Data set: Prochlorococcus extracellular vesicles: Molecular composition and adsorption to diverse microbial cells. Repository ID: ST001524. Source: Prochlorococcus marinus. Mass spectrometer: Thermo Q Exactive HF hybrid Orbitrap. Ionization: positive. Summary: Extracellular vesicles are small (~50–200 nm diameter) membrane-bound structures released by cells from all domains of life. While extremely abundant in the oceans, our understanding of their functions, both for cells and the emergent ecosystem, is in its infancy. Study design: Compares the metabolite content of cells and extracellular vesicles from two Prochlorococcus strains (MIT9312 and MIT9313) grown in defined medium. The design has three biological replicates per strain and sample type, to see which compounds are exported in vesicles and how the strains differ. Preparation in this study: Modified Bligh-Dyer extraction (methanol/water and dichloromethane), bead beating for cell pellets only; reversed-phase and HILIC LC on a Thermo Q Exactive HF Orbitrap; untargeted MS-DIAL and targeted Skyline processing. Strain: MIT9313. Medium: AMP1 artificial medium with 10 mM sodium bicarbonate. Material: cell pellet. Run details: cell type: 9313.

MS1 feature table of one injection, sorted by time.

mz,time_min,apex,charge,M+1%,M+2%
272.295,8.17,1.3e5,-,-,-
130.061,8.17,1.2e5,-,-,-
270.279,8.17,1.1e5,-,-,-
158.092,8.17,1.0e5,-,-,-
207.059,8.17,9.6e4,-,-,-
189.113,8.17,8.1e4,-,-,-
180.113,8.17,8.0e4,-,-,-
186.222,8.17,8.0e4,-,-,-
153.139,8.17,6.9e4,-,-,-
406.342,8.17,6.6e4,-,-,-
395.125,8.17,6.3e4,-,-,-
84.081,8.17,5.9e4,-,-,-
195.088,8.17,5.9e4,-,-,-
146.980,8.19,3.9e5,-,-,-
181.170,8.19,2.9e5,-,-,-
154.097,8.19,2.9e5,-,-,-
167.093,8.19,2.2e5,-,-,-
134.071,8.19,1.6e5,-,-,-
353.936,8.19,1.4e5,-,-,-
202.109,8.19,1.3e5,-,-,-
186.944,8.19,1.3e5,-,-,-
239.021,8.19,9.8e4,-,-,-
463.163,8.19,8.8e4,-,-,-
137.071,8.19,8.3e4,-,-,-
355.934,8.19,7.7e4,-,-,-
154.990,8.19,7.6e4,-,-,-
210.197,8.19,7.1e4,-,-,-
344.227,8.19,6.7e4,-,-,-
137.984,8.19,5.7e4,-,-,-
212.033,8.19,5.6e4,-,-,-
265.189,8.19,5.5e4,-,-,-
165.062,8.21,2.9e5,-,-,-
122.007,8.21,2.4e5,-,-,-
168.113,8.21,2.0e5,-,-,-
82.014,8.21,1.3e5,-,-,-
213.123,8.21,9.3e4,-,-,-
313.000,8.21,9.2e4,-,-,-
381.109,8.21,8.3e4,-,-,-
156.113,8.21,6.5e4,-,-,-
236.073,8.21,6.2e4,-,-,-
115.095,8.21,6.1e4,-,-,-
352.201,8.21,6.0e4,-,-,-
156.991,8.21,5.8e4,-,-,-
102.128,8.22,6.2e5,-,-,-
181.031,8.22,5.2e5,-,-,-
136.087,8.22,5.2e5,-,-,-
113.071,8.22,4.6e5,-,-,-
188.071,8.22,3.8e5,-,-,-
163.098,8.22,3.5e5,-,-,-
131.118,8.22,3.5e5,-,-,-
274.057,8.22,2.5e5,-,-,-
130.159,8.22,2.2e5,-,-,-
163.033,8.22,2.2e5,-,-,-
138.102,8.22,2.2e5,-,-,-
87.092,8.22,2.1e5,-,-,-
139.123,8.22,2.0e5,-,-,-
130.097,8.22,1.2e5,-,-,-
156.138,8.22,1.1e5,-,-,-
103.098,8.22,9.5e4,-,-,-
178.109,8.22,9.0e4,-,-,-
223.192,8.22,8.6e4,-,-,-
445.165,8.22,8.4e4,-,-,-
333.081,8.22,7.8e4,-,-,-
160.133,8.22,7.4e4,-,-,-
183.160,8.22,7.2e4,-,-,-
402.160,8.22,7.1e4,-,-,-
144.102,8.22,7.1e4,-,-,-
206.025,8.22,6.6e4,-,-,-
126.092,8.22,6.1e4,-,-,-
239.985,8.22,5.8e4,-,-,-
373.074,8.22,5.8e4,-,-,-
107.061,8.22,5.8e4,-,-,-
179.054,8.24,2.1e5,-,-,-
182.077,8.24,2.1e5,-,-,-
229.191,8.24,1.7e5,-,-,-
156.077,8.24,1.1e5,-,-,-
143.081,8.24,1.0e5,-,-,-
162.103,8.24,9.8e4,-,-,-
155.093,8.24,9.5e4,-,-,-
241.155,8.24,7.8e4,-,-,-
199.119,8.24,6.5e4,-,-,-
224.063,8.24,6.5e4,-,-,-
225.196,8.24,6.5e4,-,-,-
130.065,8.24,6.3e4,-,-,-
180.044,8.25,4.8e5,-,-,-
190.107,8.25,4.4e5,-,-,-
205.097,8.25,3.9e5,-,-,-
243.207,8.25,3.6e5,-,-,-
187.108,8.25,2.4e5,-,-,-
199.041,8.25,2.2e5,-,-,-
221.023,8.25,1.7e5,-,-,-
250.051,8.25,1.6e5,-,-,-
237.987,8.25,1.0e5,-,-,-
143.067,8.25,1.0e5,-,-,-
354.051,8.25,8.4e4,-,-,-
318.112,8.25,7.6e4,-,-,-
223.021,8.25,6.5e4,-,-,-
236.953,8.25,5.8e4,-,-,-
173.082,8.25,5.7e4,-,-,-
185.077,8.25,5.7e4,-,-,-
449.147,8.27,2.3e5,-,-,-
183.029,8.27,1.5e5,-,-,-
272.106,8.27,1.4e5,-,-,-
129.066,8.27,1.3e5,-,-,-
191.089,8.27,1.2e5,-,-,-
225.021,8.27,1.2e5,-,-,-
373.093,8.27,1.0e5,-,-,-
226.103,8.27,8.3e4,-,-,-
189.062,8.27,7.7e4,-,-,-
187.144,8.27,6.9e4,-,-,-
291.068,8.27,5.5e4,-,-,-
165.114,8.28,1.4e5,-,-,-
587.453,8.28,1.3e5,-,-,-
147.113,8.28,1.0e5,-,-,-
150.112,8.28,7.4e4,-,-,-
142.052,8.28,6.9e4,-,-,-
141.547,8.28,6.9e4,-,-,-
144.081,8.28,6.6e4,-,-,-
151.035,8.30,6.0e5,1,6,14
124.041,8.30,5.4e5,1,9,-
89.071,8.30,1.0e5,-,-,-
232.119,8.30,5.8e4,-,-,-
166.098,8.32,2.0e5,-,-,-
168.069,8.32,1.9e5,-,-,-
186.124,8.32,1.6e5,-,-,-
98.080,8.32,1.3e5,-,-,-
165.051,8.32,1.2e5,-,-,-
188.093,8.32,1.0e5,-,-,-
97.992,8.32,8.8e4,-,-,-
251.223,8.32,7.5e4,-,-,-
244.210,8.32,7.1e4,-,-,-
128.107,8.32,7.1e4,-,-,-
138.055,8.32,7.0e4,-,-,-
207.124,8.32,6.5e4,-,-,-
167.013,8.32,5.9e4,-,-,-
177.077,8.32,5.8e4,-,-,-
192.088,8.32,5.8e4,-,-,-
146.060,8.32,5.6e4,-,-,-
312.041,8.33,6.0e5,-,-,-
114.066,8.33,3.9e5,-,-,-
176.093,8.33,2.3e5,-,-,-
142.119,8.33,2.0e5,-,-,-
164.093,8.33,1.8e5,-,-,-
144.077,8.33,1.5e5,-,-,-
161.082,8.33,8.7e4,-,-,-
272.970,8.33,7.3e4,-,-,-
120.056,8.33,6.6e4,-,-,-
163.075,8.33,5.7e4,-,-,-
172.116,8.35,5.5e5,-,-,-
208.116,8.35,1.2e5,-,-,-
292.023,8.35,1.1e5,-,-,-
152.036,8.35,9.9e4,-,-,-
180.999,8.35,8.0e4,-,-,-
285.029,8.35,6.5e4,-,-,-
166.046,8.35,5.6e4,-,-,-
127.062,8.37,2.1e5,-,-,-
141.066,8.37,2.0e5,-,-,-
309.041,8.37,8.9e4,-,-,-
438.379,8.37,6.8e4,-,-,-
252.207,8.37,5.5e4,-,-,-
201.039,8.38,1.7e5,-,-,-
240.023,8.38,1.4e5,-,-,-
292.035,8.38,1.1e5,-,-,-
193.108,8.38,1.1e5,-,-,-
194.104,8.38,6.7e4,-,-,-
423.183,8.38,6.5e4,-,-,-
146.092,8.38,6.5e4,-,-,-
242.021,8.38,6.3e4,-,-,-
86.080,8.38,6.0e4,-,-,-
147.055,8.38,5.9e4,-,-,-
99.056,8.40,6.7e5,-,-,-
192.062,8.40,4.7e5,-,-,-
136.062,8.40,4.3e5,-,-,-
226.180,8.40,1.4e5,-,-,-
367.094,8.40,1.0e5,-,-,-
169.097,8.40,7.5e4,-,-,-
131.081,8.40,7.1e4,-,-,-
203.036,8.40,5.8e4,-,-,-
195.186,8.40,5.8e4,-,-,-
175.098,8.41,2.1e5,-,-,-
338.342,8.41,1.8e5,1,32,-
313.996,8.41,1.1e5,-,-,-
131.126,8.41,9.2e4,-,-,-
150.066,8.41,8.1e4,-,-,-
228.196,8.41,7.6e4,-,-,-
198.997,8.41,7.0e4,-,-,-
205.108,8.41,6.9e4,-,-,-
328.000,8.41,6.4e4,-,-,-
259.987,8.41,6.2e4,-,-,-
212.024,8.41,5.8e4,-,-,-
268.014,8.43,2.5e5,-,-,-
141.077,8.43,1.1e5,-,-,-
245.201,8.43,1.1e5,-,-,-
96.081,8.43,6.8e4,-,-,-
223.977,8.43,5.9e4,-,-,-
123.067,8.44,2.1e5,-,-,-
276.196,8.44,1.5e5,-,-,-
235.143,8.44,1.0e5,-,-,-
245.186,8.44,9.8e4,-,-,-
123.075,8.44,7.8e4,-,-,-
